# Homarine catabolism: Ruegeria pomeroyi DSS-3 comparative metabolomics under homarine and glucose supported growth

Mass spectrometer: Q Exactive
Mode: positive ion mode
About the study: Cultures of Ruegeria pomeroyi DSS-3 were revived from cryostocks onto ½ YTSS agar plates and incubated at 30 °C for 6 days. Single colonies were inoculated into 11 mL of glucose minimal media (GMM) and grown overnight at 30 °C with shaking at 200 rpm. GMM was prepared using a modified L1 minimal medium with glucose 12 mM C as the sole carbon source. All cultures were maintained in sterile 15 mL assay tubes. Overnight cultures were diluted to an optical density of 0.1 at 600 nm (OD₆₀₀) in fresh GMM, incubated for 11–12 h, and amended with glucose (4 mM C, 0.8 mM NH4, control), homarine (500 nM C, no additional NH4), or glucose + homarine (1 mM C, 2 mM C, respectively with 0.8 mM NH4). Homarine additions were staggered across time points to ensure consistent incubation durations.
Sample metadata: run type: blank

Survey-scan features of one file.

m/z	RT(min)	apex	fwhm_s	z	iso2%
141.5093	5.89	7.0e4	8	-	-
62.9825	5.89	4.2e4	62	-	-
81.0454	5.91	1.7e5	170	-	-
274.2739	5.91	6.6e4	70	-	-
98.0878	5.91	5.8e4	29	-	-
241.1546	5.92	1.0e5	375	-	-
492.3239	5.92	8.4e4	131	-	-
104.0373	5.92	4.2e4	19	-	-
67.0424	5.92	4.2e4	27	-	-
66.0346	5.92	3.4e4	8	-	-
452.1726	5.92	3.2e4	5	-	-
220.1332	5.96	8.3e4	238	-	-
119.0606	5.97	1.5e5	23	-	-
138.0914	5.97	1.3e5	125	-	-
108.0812	5.97	7.0e4	99	-	-
103.0870	5.99	1.9e5	6	-	-
89.0715	5.99	1.8e5	7	-	-
126.0663	5.99	1.7e5	5	-	-
85.0766	5.99	1.4e5	8	-	-
113.0713	5.99	1.2e5	7	-	-
111.0557	5.99	9.8e4	6	-	-
127.0868	5.99	9.0e4	6	-	-
125.0712	5.99	8.5e4	6	-	-
88.0512	5.99	6.7e4	19	-	-
226.7922	5.99	6.1e4	31	-	-
195.1231	5.99	5.8e4	8	-	-
256.1656	5.99	5.2e4	64	-	-
69.0455	5.99	4.6e4	7	-	-
95.0245	6.00	1.8e5	83	-	-
254.0859	6.00	1.3e5	24	-	-
141.5100	6.00	9.0e4	11	-	-
202.1801	6.00	5.4e4	8	-	-
144.0812	6.02	7.5e4	29	-	-
189.0734	6.02	4.7e4	7	-	-
163.0558	6.04	1.2e5	14	-	-
201.1366	6.04	9.9e4	22	-	-
132.1021	6.04	8.5e4	17	-	-
105.0448	6.04	6.0e4	5	-	-
82.0532	6.04	4.3e4	74	-	-
339.2642	6.05	1.1e5	246	-	-
343.2954	6.05	7.1e4	8	-	-
102.1281	6.05	5.3e4	31	-	-
281.1404	6.05	5.1e4	8	-	-
104.1074	6.05	3.2e4	13	-	-
96.0449	6.07	9.9e4	31	-	-
96.0766	6.07	7.8e4	19	-	-
247.1150	6.07	5.9e4	20	-	-
261.1210	6.08	1.8e5	94	-	-
78.0345	6.08	8.9e4	26	-	-
161.0961	6.08	7.1e4	243	-	-
226.1801	6.08	5.6e4	60	-	-
79.0421	6.08	3.7e4	7	-	-
100.0762	6.10	1.8e5	204	-	-
91.0547	6.10	5.1e4	11	-	-
161.1073	6.11	1.7e5	342	-	-
141.0424	6.11	1.1e5	24	-	-
536.1651	6.11	7.9e4	19	-	-
226.1589	6.11	7.2e4	15	-	-
171.0844	6.11	4.8e4	132	-	-
212.1435	6.13	6.6e4	16	-	-
384.3583	6.13	6.0e4	47	-	-
93.0453	6.13	3.9e4	12	-	-
91.0296	6.14	1.4e5	329	-	-
175.1230	6.14	9.8e4	317	-	-
96.0767	6.14	6.7e4	8	-	-
119.0687	6.14	5.9e4	16	-	-
88.1126	6.14	4.7e4	9	-	-
140.6393	6.16	9.7e4	20	-	-
141.5103	6.16	9.2e4	7	-	-
93.0408	6.17	8.8e4	22	-	-
290.2689	6.17	6.5e4	64	-	-
208.1697	6.17	4.3e4	20	-	-
99.0930	6.17	2.0e4	9	-	-
66.0346	6.19	4.1e4	17	-	-
186.1852	6.19	4.1e4	15	-	-
96.0813	6.19	3.9e4	36	-	-
244.2634	6.19	3.8e4	8	-	-
98.9846	6.19	3.2e4	53	-	-
112.1123	6.19	2.7e4	7	-	-
116.1073	6.21	1.7e5	23	-	-
105.0451	6.21	6.6e4	71	-	-
189.0733	6.21	5.2e4	16	-	-
277.0949	6.21	4.7e4	12	-	-
568.2960	6.21	3.9e4	20	-	-
400.8874	6.22	5.5e4	13	-	-
198.1854	6.22	3.9e4	10	-	-
316.1884	6.24	9.1e4	29	-	-
137.1074	6.24	3.3e4	22	-	-
405.1995	6.25	2.9e4	7	-	-
270.1004	6.25	2.7e4	9	-	-
192.1748	6.27	2.7e4	23	-	-
165.1387	6.27	2.5e4	33	-	-
306.1811	6.27	1.9e4	34	-	-
122.0714	6.28	3.5e4	7	-	-
144.1384	6.28	3.4e4	10	-	-
336.3106	6.28	1.8e4	13	-	-
172.1331	6.28	1.7e4	10	-	-
332.1623	6.30	2.9e4	13	-	-
316.2847	6.30	2.8e4	27	-	-
211.1694	6.30	2.7e4	54	-	-
101.0350	6.30	1.9e4	8	-	-
167.1068	6.30	1.7e4	51	-	-
398.3742	6.32	9.5e4	17	1	-
256.2636	6.32	5.3e4	26	-	-
90.0555	6.32	3.0e4	70	-	-
198.1279	6.32	3.0e4	41	-	-
680.4795	6.33	2.8e4	11	-	-
383.3995	6.33	2.1e4	30	-	-
367.3318	6.33	1.7e4	13	-	-
62.0374	6.35	4.1e4	14	-	-
156.1020	6.37	4.4e4	88	-	-
253.1021	6.37	1.8e4	16	-	-
95.0245	6.38	1.5e5	21	-	-
195.0273	6.38	8.0e4	29	-	-
337.1343	6.43	5.8e4	31	-	-
342.2023	6.43	2.0e4	35	-	-
211.1078	6.43	1.9e4	43	-	-
120.0810	6.43	1.8e4	55	-	-
538.1633	6.46	1.8e4	30	-	-
222.1489	6.51	1.9e4	55	-	-
97.0653	6.54	1.8e4	55	-	-
299.1073	6.56	3.8e4	30	-	-
133.0634	6.56	2.3e4	13	-	-
128.0820	6.59	1.9e5	4	-	-
154.0975	6.59	1.9e5	7	-	-
89.0715	6.59	1.9e5	4	-	-
199.1270	6.59	1.7e5	4	-	-
99.0558	6.59	1.7e5	4	-	-
114.0665	6.59	1.7e5	4	-	-
84.0563	6.59	1.7e5	4	-	-
85.0766	6.59	1.7e5	4	-	-
125.0824	6.59	1.6e5	4	-	-
156.0768	6.59	1.5e5	6	-	-
113.0713	6.59	1.4e5	4	-	-
136.0870	6.59	1.4e5	5	-	-
103.0871	6.59	1.4e5	4	-	-
131.0816	6.59	1.3e5	8	-	-
170.0925	6.59	1.3e5	6	-	-
169.1085	6.59	1.3e5	9	-	-
115.0869	6.59	1.3e5	4	-	-
145.0972	6.59	1.3e5	4	-	-
100.0511	6.59	1.2e5	4	-	-
126.1027	6.59	1.1e5	6	-	-
149.0823	6.59	1.0e5	5	-	-
125.0711	6.59	1.0e5	4	-	-
152.0818	6.59	9.8e4	5	-	-
127.0868	6.59	9.3e4	4	-	-
153.0772	6.59	9.0e4	4	-	-
87.0923	6.59	8.7e4	6	-	-
202.1802	6.59	8.4e4	37	-	-
97.0845	6.59	8.2e4	4	-	-
129.0660	6.59	7.6e4	4	-	-
111.0920	6.59	7.5e4	4	-	-
138.0551	6.59	6.3e4	4	-	-
150.1026	6.59	5.8e4	5	-	-
103.0507	6.59	5.6e4	7	-	-
195.1228	6.59	5.1e4	27	-	-
132.0769	6.59	5.1e4	7	-	-
85.0402	6.59	5.0e4	4	-	-
96.0561	6.59	4.9e4	4	-	-
99.0922	6.59	4.9e4	4	-	-
127.0738	6.59	4.8e4	8	-	-
127.0616	6.59	4.7e4	6	-	-
111.0669	6.59	4.6e4	4	-	-
139.0866	6.59	4.6e4	6	-	-
176.0926	6.59	4.2e4	6	-	-
195.0881	6.59	4.1e4	4	-	-
159.0765	6.59	3.7e4	7	-	-
148.0870	6.59	3.5e4	7	-	-
115.0505	6.59	3.5e4	14	-	-
127.0503	6.59	3.4e4	7	-	-
129.1024	6.59	3.3e4	5	-	-
85.0515	6.59	3.2e4	13	-	-
117.1025	6.59	3.2e4	9	-	-
233.1130	6.59	2.7e4	7	-	-
137.0710	6.59	2.5e4	9	-	-
72.0451	6.59	2.5e4	43	-	-
204.1234	6.59	2.2e4	19	-	-
234.1339	6.59	2.0e4	15	-	-
105.0679	6.59	1.8e4	14	-	-
188.1282	6.61	2.3e4	57	-	-
139.0503	6.64	3.5e4	10	-	-
271.0552	6.66	7.7e4	22	-	-
173.0670	6.66	1.8e4	18	-	-
141.1134	6.70	1.8e5	119	-	-
233.0993	6.70	1.4e5	22	-	-
282.1284	6.70	7.9e4	26	-	-
161.0670	6.70	2.2e4	18	-	-
137.0459	6.74	2.7e4	26	-	-
474.8936	6.74	1.9e4	31	-	-
85.1327	6.75	1.2e5	4	-	-
327.1136	6.75	7.6e4	33	-	-
139.0502	6.75	4.0e4	8	-	-
305.1316	6.75	3.0e4	26	-	-
149.0598	6.79	1.7e4	52	-	-
87.0640	6.79	1.6e4	25	-	-
161.0922	6.83	2.8e4	34	-	-
197.1284	6.83	1.7e4	32	-	-
110.0716	6.85	1.8e5	4	-	-
97.0765	6.85	1.8e5	4	-	-
